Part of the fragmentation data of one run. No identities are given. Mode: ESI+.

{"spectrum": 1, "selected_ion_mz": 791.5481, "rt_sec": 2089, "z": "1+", "masses": [252.140,266.016,272.120,272.703,272.831,272.964,273.052,273.178,273.281,273.817,284.077,291.237,329.326,354.078,378.652,463.249,507.276,508.278,548.296,552.026,569.707,645.479,666.253,690.454,703.496,753.568,769.125,791.545], "heights": [8.3,5.1,5.2,7.2,5.9,6.6,11.2,5.4,4.6,11.4,10.6,5.3,7.5,4.9,5.1,7.9,100.0,25.7,4.7,5.4,5.0,10.3,4.8,4.6,7.0,5.6,4.6,44.8]}

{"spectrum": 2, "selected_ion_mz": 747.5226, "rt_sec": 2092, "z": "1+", "masses": [199.218,200.000,252.137,265.859,266.019,273.818,277.014,277.808,283.075,284.077,329.319,382.748,419.224,448.240,463.250,464.253,645.464,659.465,708.936,747.519], "heights": [4.3,3.1,4.0,4.6,4.8,31.0,2.9,3.4,3.7,6.4,4.9,3.3,8.1,8.6,100.0,11.2,6.5,7.2,3.4,41.8]}

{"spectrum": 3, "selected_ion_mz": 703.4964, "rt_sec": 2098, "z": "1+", "masses": [199.232,204.263,271.968,272.117,272.243,272.286,272.342,272.765,272.790,272.974,273.818,284.077,289.872,329.342,354.851,375.197,381.084,419.224,420.227,431.664,448.271,472.290,477.809,591.584,615.437,616.448,645.515,703.494], "heights": [5.3,6.6,4.6,3.9,4.7,5.5,5.3,9.4,5.5,5.8,10.8,6.3,4.1,6.6,4.1,9.0,4.6,100.0,17.3,4.7,6.4,4.3,4.4,4.2,7.9,5.8,8.7,38.0]}

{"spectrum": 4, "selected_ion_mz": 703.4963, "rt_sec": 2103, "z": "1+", "masses": [199.221,204.259,252.136,271.224,271.986,272.154,272.719,272.756,272.851,273.818,284.077,329.324,373.954,375.197,419.223,420.228,424.933,448.246,451.457,468.950,482.354,546.582,572.025,572.732,592.568,615.441,645.472,703.492], "heights": [5.0,5.6,4.7,5.4,9.0,6.7,5.5,5.5,5.4,10.6,7.5,7.0,4.5,9.0,100.0,18.3,4.6,8.7,4.6,4.5,5.0,4.7,4.6,5.1,4.9,8.0,11.2,45.2]}

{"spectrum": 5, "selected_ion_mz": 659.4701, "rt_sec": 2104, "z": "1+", "masses": [199.225,199.229,204.258,218.150,249.976,254.085,263.858,264.105,265.878,273.818,314.050,317.146,318.326,329.330,331.172,334.945,360.098,375.198,376.202,436.086,480.309,571.414,572.437,645.447,645.491,651.898,659.468], "heights": [3.3,3.2,5.1,3.7,3.3,3.6,3.6,4.9,3.1,36.3,3.1,3.8,3.9,5.8,6.1,4.7,3.5,100.0,15.4,3.6,3.5,4.9,3.9,3.8,7.2,5.5,27.3]}

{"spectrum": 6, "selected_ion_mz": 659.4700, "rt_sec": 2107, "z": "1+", "masses": [204.257,230.263,231.809,252.137,265.857,271.234,273.818,278.958,284.077,329.322,331.172,361.777,362.120,375.198,375.233,376.202,418.351,435.514,448.244,493.840,500.092,523.364,544.223,571.415,644.354,645.470,651.934,659.469], "heights": [7.3,3.5,3.5,4.1,3.3,3.5,35.1,3.3,5.4,4.9,7.0,3.3,3.3,100.0,3.3,12.4,4.0,3.5,5.6,3.7,3.4,3.9,3.5,4.3,3.8,7.6,3.8,18.6]}

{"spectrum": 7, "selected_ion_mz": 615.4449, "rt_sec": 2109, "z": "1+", "masses": [158.092,191.920,198.153,204.258,213.796,227.921,252.128,264.197,273.818,284.077,302.272,329.312,329.746,331.172,332.175,359.928,364.360,419.663,448.228,472.699,594.928,600.362,615.442], "heights": [5.6,5.5,5.2,7.3,4.7,6.5,8.1,5.4,59.0,9.0,5.0,10.1,5.6,100.0,8.2,5.8,5.6,5.8,9.6,5.9,5.9,5.3,15.7]}

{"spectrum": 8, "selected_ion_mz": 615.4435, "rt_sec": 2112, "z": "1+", "masses": [199.213,204.260,214.031,239.833,252.127,265.745,265.812,265.888,271.965,272.235,272.323,272.746,272.850,273.008,273.109,273.818,274.157,284.077,329.309,331.172,332.174,356.856,414.861,448.228,452.423,460.653,564.351,615.440], "heights": [5.7,7.4,6.5,5.5,9.0,6.3,7.0,6.9,6.5,5.4,5.6,8.1,7.1,5.8,6.5,15.1,6.9,9.6,8.4,100.0,14.6,5.3,5.6,8.4,6.1,5.5,5.2,14.2]}

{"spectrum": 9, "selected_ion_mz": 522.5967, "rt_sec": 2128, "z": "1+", "masses": [168.907,199.221,199.855,204.256,219.845,222.782,252.137,256.807,264.103,265.921,270.315,271.318,273.817,279.224,284.078,286.753,298.346,299.348,329.322,365.265,418.676,437.182,448.241,458.177,463.301,505.411], "heights": [4.2,6.5,5.0,8.8,4.6,4.8,9.8,5.6,7.8,5.8,80.5,12.8,59.3,5.5,12.6,4.7,100.0,23.0,9.7,11.7,5.2,5.3,9.0,5.6,24.1,8.6]}

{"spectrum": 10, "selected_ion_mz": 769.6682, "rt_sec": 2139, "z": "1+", "masses": [203.811,204.258,238.814,262.947,264.301,265.955,273.817,284.078,321.355,343.103,402.425,407.311,408.315,414.853,423.131,448.257,482.918,545.610,562.657,601.799,613.683,616.856,630.924,645.494,694.845], "heights": [4.1,7.9,4.5,4.5,4.1,5.0,46.0,9.1,5.9,4.7,5.7,100.0,28.2,4.9,5.2,8.3,5.6,5.2,6.2,4.7,5.3,5.0,4.7,9.3,5.0]}

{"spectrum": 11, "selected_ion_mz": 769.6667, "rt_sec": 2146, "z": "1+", "masses": [235.215,244.942,252.145,258.164,264.104,265.952,273.817,284.078,285.225,302.287,310.694,317.057,402.491,407.312,408.316,448.253,455.488,466.168,517.183,533.851,549.588,639.819,645.486,646.955,651.903,672.382,752.438,758.199], "heights": [4.5,4.4,5.1,4.0,5.8,5.8,44.0,7.8,4.5,4.1,4.5,4.3,5.1,100.0,19.0,8.6,4.8,4.0,4.7,4.0,4.3,5.2,8.9,4.3,7.2,4.3,5.5,4.7]}

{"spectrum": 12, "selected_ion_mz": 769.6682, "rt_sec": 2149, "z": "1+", "masses": [204.262,207.195,240.801,248.859,252.149,265.817,272.290,272.702,272.726,272.761,272.786,272.843,273.050,273.817,284.076,379.170,394.862,407.312,408.314,415.381,448.264,547.734,594.247,645.500,706.708,718.592,743.728,752.461], "heights": [7.5,4.6,4.8,4.9,7.4,4.6,5.6,6.7,5.7,6.1,4.5,5.5,6.5,12.7,6.0,4.2,4.7,100.0,26.7,4.7,8.7,4.6,4.9,7.9,4.8,4.2,5.4,4.6]}

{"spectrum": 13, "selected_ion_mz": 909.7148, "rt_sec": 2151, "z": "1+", "masses": [257.326,272.256,272.290,272.731,272.752,272.787,272.799,273.051,273.817,284.078,329.334,333.202,341.318,389.672,426.430,441.197,448.259,627.457,628.460,645.492,651.896,653.473,654.473,715.452,717.958,786.476,841.849,856.051], "heights": [4.6,5.6,5.1,5.8,7.6,5.1,4.9,8.7,12.6,8.1,5.6,22.1,4.1,4.5,5.6,5.1,8.6,100.0,27.1,10.2,6.7,41.3,17.4,5.1,4.6,4.5,6.0,4.2]}

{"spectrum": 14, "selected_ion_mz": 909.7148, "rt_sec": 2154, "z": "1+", "masses": [252.151,264.103,265.933,273.818,284.077,329.339,333.202,344.223,448.271,548.018,579.083,627.457,628.461,645.507,651.903,653.473,654.476,709.807,730.553,788.814,791.789,817.365,863.138,906.436], "heights": [6.8,5.5,5.5,52.7,9.6,6.3,20.5,4.3,8.1,5.4,6.8,100.0,29.8,12.3,5.4,43.4,17.2,4.8,5.9,5.3,5.1,6.1,5.9,5.2]}

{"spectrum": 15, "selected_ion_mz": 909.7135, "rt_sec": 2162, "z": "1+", "masses": [264.103,268.795,273.818,284.077,287.310,324.820,329.292,333.202,373.170,388.851,396.902,404.161,418.364,461.700,556.824,627.457,628.459,645.501,651.933,653.472,654.478,817.364,860.440,886.087], "heights": [7.0,4.8,52.9,8.1,5.5,4.7,4.9,30.2,6.0,5.1,5.4,5.7,5.2,4.4,4.6,100.0,29.4,7.3,6.0,40.6,15.2,7.5,5.3,4.8]}

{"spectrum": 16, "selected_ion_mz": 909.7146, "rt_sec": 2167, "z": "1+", "masses": [244.946,252.177,264.103,265.927,265.983,273.818,284.078,329.361,333.203,367.410,389.662,410.234,448.301,452.451,454.181,549.317,627.204,627.458,628.461,643.595,645.553,651.889,653.473,654.478,727.858,788.806,817.381], "heights": [5.8,4.2,6.6,5.6,4.5,49.4,7.3,5.6,23.4,5.3,5.2,5.1,5.5,4.5,4.5,4.6,5.3,100.0,23.7,5.2,7.3,7.2,43.0,13.6,4.7,5.7,6.5]}

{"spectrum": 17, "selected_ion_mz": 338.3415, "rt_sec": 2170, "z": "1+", "masses": [96.975,135.898,177.164,179.957,184.169,191.773,204.258,212.184,222.175,226.217,240.231,254.247,268.262,271.156,271.886,271.961,272.245,272.771,272.913,273.049,273.818,284.078,286.081,303.304,304.307,321.314,322.318,329.344], "heights": [3.7,3.8,6.8,3.8,5.2,4.0,6.1,3.5,3.3,5.6,6.8,5.8,7.0,3.4,4.3,4.6,3.7,6.9,4.4,5.9,7.7,5.5,3.8,78.0,7.2,100.0,13.8,4.8]}

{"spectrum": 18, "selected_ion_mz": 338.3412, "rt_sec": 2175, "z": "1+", "masses": [149.132,163.148,184.169,198.184,204.258,205.195,212.201,219.211,226.216,233.226,240.232,254.247,264.103,268.262,273.818,282.277,284.079,303.303,304.307,321.314,322.317], "heights": [3.5,3.0,3.2,4.3,2.0,2.5,3.7,2.5,3.6,2.1,5.3,4.6,2.2,5.1,13.7,4.8,2.7,62.7,7.2,100.0,7.6]}

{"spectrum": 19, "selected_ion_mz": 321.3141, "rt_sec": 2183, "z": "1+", "masses": [160.006,160.138,178.011,199.244,202.890,221.226,252.168,264.106,273.818,284.078,288.721,291.786,303.304,304.307], "heights": [4.8,5.4,5.3,8.4,5.1,5.5,5.2,10.6,54.9,8.5,5.6,5.4,100.0,11.9]}

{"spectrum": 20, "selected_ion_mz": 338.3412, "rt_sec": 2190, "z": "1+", "masses": [111.951,142.812,192.782,199.252,204.260,232.171,244.846,252.178,254.248,264.103,265.957,266.128,268.262,273.711,273.722,273.818,274.178,282.809,284.078,303.304,304.307,321.314,322.317,329.377], "heights": [4.1,4.2,4.3,6.5,5.7,4.8,4.3,7.7,6.0,5.1,4.5,4.0,4.7,4.0,4.2,43.8,4.0,4.1,7.0,63.6,13.7,100.0,14.3,6.0]}

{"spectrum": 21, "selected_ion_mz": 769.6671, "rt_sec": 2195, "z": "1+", "masses": [247.070,252.169,264.104,265.923,266.256,273.817,280.821,284.078,285.087,306.079,319.653,329.364,349.700,377.330,407.312,408.316,438.720,448.302,528.080,595.558,645.553], "heights": [3.8,4.9,6.3,4.2,4.8,43.0,4.5,9.1,4.4,5.0,4.6,8.2,5.1,4.5,100.0,21.2,4.3,6.7,3.9,5.0,10.7]}

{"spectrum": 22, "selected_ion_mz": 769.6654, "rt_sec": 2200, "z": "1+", "masses": [202.029,207.161,226.907,252.170,254.901,264.103,265.992,273.817,284.079,324.120,329.365,332.217,373.174,407.312,408.316,412.298,435.151,440.109,448.303,455.931,558.903,571.458,592.711,632.322,651.942,736.430], "heights": [3.7,4.1,3.8,6.3,3.7,4.6,4.0,43.1,7.7,4.6,7.7,4.1,4.2,100.0,20.1,4.2,4.2,4.5,6.2,4.4,4.9,4.3,4.3,4.9,7.8,4.0]}

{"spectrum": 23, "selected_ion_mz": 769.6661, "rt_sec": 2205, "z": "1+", "masses": [204.260,216.249,219.979,228.111,252.158,264.103,265.915,273.818,281.837,284.078,329.376,347.888,407.312,408.315,442.936,448.316,463.272,506.998,517.863,547.758,584.365,623.383,641.391,645.577,651.880,676.992,726.247], "heights": [6.1,4.7,4.4,3.9,4.3,7.3,5.0,43.0,3.9,7.9,5.5,4.2,100.0,18.8,4.7,7.4,4.9,4.2,5.0,8.2,5.5,4.5,4.5,10.8,8.4,5.0,4.0]}

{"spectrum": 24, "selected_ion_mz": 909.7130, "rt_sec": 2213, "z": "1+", "masses": [252.168,264.104,265.997,266.009,269.129,273.818,284.078,312.661,329.362,333.203,349.036,349.731,364.121,377.032,448.298,455.455,609.693,627.457,628.461,645.552,651.884,653.473,654.475,690.415,697.758,754.591,806.062], "heights": [8.1,7.0,6.4,5.9,5.6,51.4,10.9,5.2,9.7,23.1,5.6,5.4,5.3,4.6,8.4,5.9,4.9,100.0,32.5,12.4,5.2,47.4,12.9,5.9,5.4,6.0,5.9]}

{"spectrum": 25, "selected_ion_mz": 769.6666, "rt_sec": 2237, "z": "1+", "masses": [204.259,252.164,264.105,265.918,266.006,273.818,280.077,284.078,302.307,309.072,329.357,373.975,405.684,406.221,407.312,408.315,448.292,448.392,480.977,537.430,538.818,642.645,645.539,651.927,736.462,754.133,755.341,757.133], "heights": [5.8,5.5,4.8,3.5,3.8,34.5,3.9,6.7,3.8,3.7,6.2,4.4,3.3,3.3,100.0,17.8,6.5,4.3,3.7,3.8,3.7,3.8,7.8,6.2,3.4,4.6,3.9,3.4]}

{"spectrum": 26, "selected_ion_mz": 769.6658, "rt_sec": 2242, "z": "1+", "masses": [204.259,264.103,266.008,273.817,278.038,281.173,284.077,313.893,323.328,327.040,329.364,345.190,359.723,397.961,399.341,402.223,407.312,408.314,418.355,448.303,453.195,543.258,547.745,558.108,606.038,645.554,651.868], "heights": [5.5,4.8,4.2,31.7,3.8,3.5,6.3,2.9,4.2,3.2,6.1,3.4,3.2,3.4,3.3,3.2,100.0,18.7,3.1,6.7,3.0,4.1,3.5,3.0,3.3,7.3,4.6]}

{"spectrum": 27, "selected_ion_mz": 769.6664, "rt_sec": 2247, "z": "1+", "masses": [204.261,252.161,252.174,271.908,271.983,272.079,272.772,272.796,273.052,273.188,273.817,284.078,288.919,329.353,382.079,384.433,407.311,408.316,437.688,442.689,474.193,483.407,561.868,644.408,645.565,652.692,659.141,685.415], "heights": [4.5,3.2,3.2,2.8,3.7,3.6,3.1,3.0,5.9,3.1,6.3,5.3,2.7,3.1,2.8,3.3,100.0,14.3,3.0,3.0,3.1,2.9,3.7,3.3,5.9,3.2,3.4,3.0]}

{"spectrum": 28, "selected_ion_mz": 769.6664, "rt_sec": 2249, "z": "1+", "masses": [204.259,210.057,221.976,271.275,272.313,272.799,272.864,272.885,273.050,273.818,273.831,284.077,318.722,329.380,407.312,408.315,418.388,448.321,456.525,516.505,530.531,533.474,592.458,618.973,645.581,645.823,681.492,753.415], "heights": [3.6,3.2,3.3,3.5,3.8,4.2,4.7,4.1,5.3,8.4,4.5,4.8,3.3,7.4,100.0,24.1,3.2,5.3,3.2,3.8,3.3,3.3,3.7,3.5,7.9,4.2,4.2,4.5]}

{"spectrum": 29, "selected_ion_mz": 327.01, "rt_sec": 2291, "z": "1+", "masses": [98.984,174.992,251.000,273.818,284.078], "heights": [6.2,29.0,100.0,10.5,2.3]}

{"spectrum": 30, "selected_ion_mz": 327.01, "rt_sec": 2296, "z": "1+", "masses": [98.984,174.992,204.256,251.000,273.818], "heights": [7.2,32.3,2.0,100.0,11.2]}

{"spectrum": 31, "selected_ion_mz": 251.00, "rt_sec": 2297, "masses": [61.016,85.886,93.877,98.984,119.933,135.078,154.088,156.963,170.167,174.992,191.049,199.238,204.258,224.150,234.286,239.213], "heights": [3.2,3.5,3.6,75.6,3.1,3.3,3.0,3.2,2.7,100.0,3.5,3.9,7.1,4.1,3.6,3.4]}

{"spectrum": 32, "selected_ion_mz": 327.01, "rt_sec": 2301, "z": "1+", "masses": [98.984,174.992,251.000,273.818], "heights": [9.3,32.5,100.0,10.9]}

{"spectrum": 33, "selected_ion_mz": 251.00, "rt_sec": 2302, "masses": [66.897,68.078,70.031,73.991,75.884,90.885,98.984,99.045,105.071,122.138,129.140,131.937,173.203,174.992,185.157,188.965,199.246,200.788], "heights": [3.2,3.3,3.0,2.8,3.7,2.8,74.3,3.5,3.6,2.8,3.2,4.0,2.9,100.0,3.3,3.5,5.3,3.2]}

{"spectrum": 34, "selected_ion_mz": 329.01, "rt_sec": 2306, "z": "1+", "masses": [98.984,174.992,176.989,199.243,251.000,252.003,252.997,264.103,273.818,284.077], "heights": [13.8,33.6,16.8,2.2,52.8,7.3,100.0,2.1,14.6,2.6]}

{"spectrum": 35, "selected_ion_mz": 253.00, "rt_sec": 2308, "masses": [65.022,79.909,98.984,120.951,138.864,138.987,139.031,140.970,143.871,144.089,161.973,170.175,174.992,176.989,178.008,178.231,189.048,199.248,204.260,209.033,222.777,232.255], "heights": [6.0,6.0,100.0,6.2,6.4,6.7,5.2,5.7,5.7,5.9,6.4,7.0,72.9,75.4,5.3,5.7,5.7,8.8,8.5,8.5,6.8,6.5]}

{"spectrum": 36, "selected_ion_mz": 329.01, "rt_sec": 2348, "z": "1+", "masses": [98.984,174.992,176.989,251.000,252.003,252.997,273.052,273.818], "heights": [12.2,32.2,15.3,50.7,7.3,100.0,2.4,2.6]}

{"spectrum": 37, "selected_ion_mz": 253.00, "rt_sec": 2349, "masses": [66.935,82.947,98.984,101.907,110.984,114.001,124.846,128.892,170.961,174.992,176.989,199.236,204.257,211.073], "heights": [3.6,3.6,100.0,4.0,4.1,3.4,4.4,4.6,4.6,65.5,59.4,5.5,5.3,3.8]}

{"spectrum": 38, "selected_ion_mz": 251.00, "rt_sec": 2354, "masses": [98.984,113.934,118.075,118.130,119.961,120.922,124.123,131.088,157.090,174.992,187.791,193.002,199.238,204.259], "heights": [64.6,2.0,2.0,2.2,2.4,2.2,2.2,2.0,2.1,100.0,2.1,3.1,3.3,4.3]}

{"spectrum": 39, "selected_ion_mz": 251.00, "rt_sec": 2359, "masses": [67.004,97.954,98.984,102.951,125.129,152.032,153.985,174.992,199.236,204.260,212.962], "heights": [2.8,2.2,68.4,2.2,2.2,2.2,2.1,100.0,3.7,2.8,2.1]}

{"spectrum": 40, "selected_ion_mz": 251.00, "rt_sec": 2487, "masses": [98.984,151.194,174.992,195.870,199.238], "heights": [78.5,2.1,100.0,2.1,3.9]}

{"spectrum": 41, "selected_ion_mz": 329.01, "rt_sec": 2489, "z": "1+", "masses": [98.984,174.992,176.989,251.000,252.004,252.997,273.818], "heights": [14.0,30.9,18.3,52.2,6.8,100.0,9.0]}

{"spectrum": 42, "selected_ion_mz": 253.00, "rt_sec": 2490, "masses": [62.955,68.018,76.061,84.992,95.016,95.116,98.984,99.022,108.854,134.014,136.897,162.887,171.939,174.992,176.795,176.989,199.230,202.057], "heights": [3.5,2.9,2.8,3.3,4.2,3.2,100.0,3.1,3.3,2.9,3.2,3.1,3.1,71.4,3.8,60.6,5.2,3.7]}

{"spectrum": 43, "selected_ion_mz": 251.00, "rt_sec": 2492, "masses": [98.984,174.992,193.003,199.231,204.255], "heights": [78.9,100.0,2.4,3.1,2.6]}

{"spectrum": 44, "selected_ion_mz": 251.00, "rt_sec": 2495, "masses": [81.069,96.920,98.984,116.995,174.992,175.092,199.226,204.256,243.970], "heights": [2.1,2.4,77.2,2.8,100.0,2.1,4.3,3.0,2.0]}

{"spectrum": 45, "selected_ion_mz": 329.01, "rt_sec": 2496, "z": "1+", "masses": [98.984,174.992,176.989,251.000,252.003,252.997,273.818], "heights": [13.7,33.9,16.7,50.8,6.1,100.0,8.4]}

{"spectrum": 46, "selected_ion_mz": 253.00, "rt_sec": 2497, "masses": [64.067,65.034,81.057,86.880,98.984,100.956,100.992,114.077,115.923,148.972,157.834,174.992,175.996,176.989,177.060,185.855,193.809,203.947,204.258], "heights": [2.8,2.9,2.9,3.1,100.0,2.9,2.8,3.7,3.2,2.7,3.4,54.3,3.1,60.4,3.2,3.1,3.5,3.3,6.3]}

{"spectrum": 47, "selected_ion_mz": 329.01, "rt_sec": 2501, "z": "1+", "masses": [98.984,174.992,176.989,251.000,252.003,252.997,273.818], "heights": [13.5,34.2,15.2,56.6,6.9,100.0,9.9]}

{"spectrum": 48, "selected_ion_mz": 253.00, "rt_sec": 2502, "masses": [58.042,67.927,76.050,82.043,94.860,98.984,100.067,107.857,155.060,174.992,175.047,176.989,195.844,199.223,204.257,206.826,225.262,243.240], "heights": [3.3,3.4,3.1,4.1,3.3,100.0,4.0,3.2,3.7,58.8,3.2,63.5,3.6,6.0,5.8,4.3,3.8,3.6]}

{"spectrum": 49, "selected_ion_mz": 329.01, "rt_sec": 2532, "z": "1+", "masses": [98.984,174.992,176.989,251.000,252.003,252.997,273.818], "heights": [14.5,34.0,16.9,54.4,7.4,100.0,9.8]}

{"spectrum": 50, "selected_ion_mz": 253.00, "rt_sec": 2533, "masses": [62.998,65.027,98.984,114.897,114.947,122.147,127.885,174.992,175.995,176.989,177.158,181.837,204.262,227.258,228.046,238.872], "heights": [3.0,3.0,100.0,3.5,3.5,2.7,3.2,61.1,3.4,61.8,3.6,3.7,5.7,2.8,3.3,3.2]}

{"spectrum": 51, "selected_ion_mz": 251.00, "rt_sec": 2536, "masses": [98.984,126.826,170.846,174.992,204.259,243.732], "heights": [75.7,2.2,2.3,100.0,2.7,2.0]}

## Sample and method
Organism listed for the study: Bacteria
Acquired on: LTQ Orbitrap
Study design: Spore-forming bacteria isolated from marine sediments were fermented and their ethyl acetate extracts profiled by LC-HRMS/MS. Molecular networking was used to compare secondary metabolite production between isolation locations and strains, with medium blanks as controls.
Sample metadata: material: fermentation extract (cells and resin, ethyl acetate); strain: isolate KP130; method: LTQ Orbitrap positive mode; medium: ISP-2 broth with sea salt
Data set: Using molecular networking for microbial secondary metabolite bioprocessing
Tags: Actinomycetes, Bacillus
Repository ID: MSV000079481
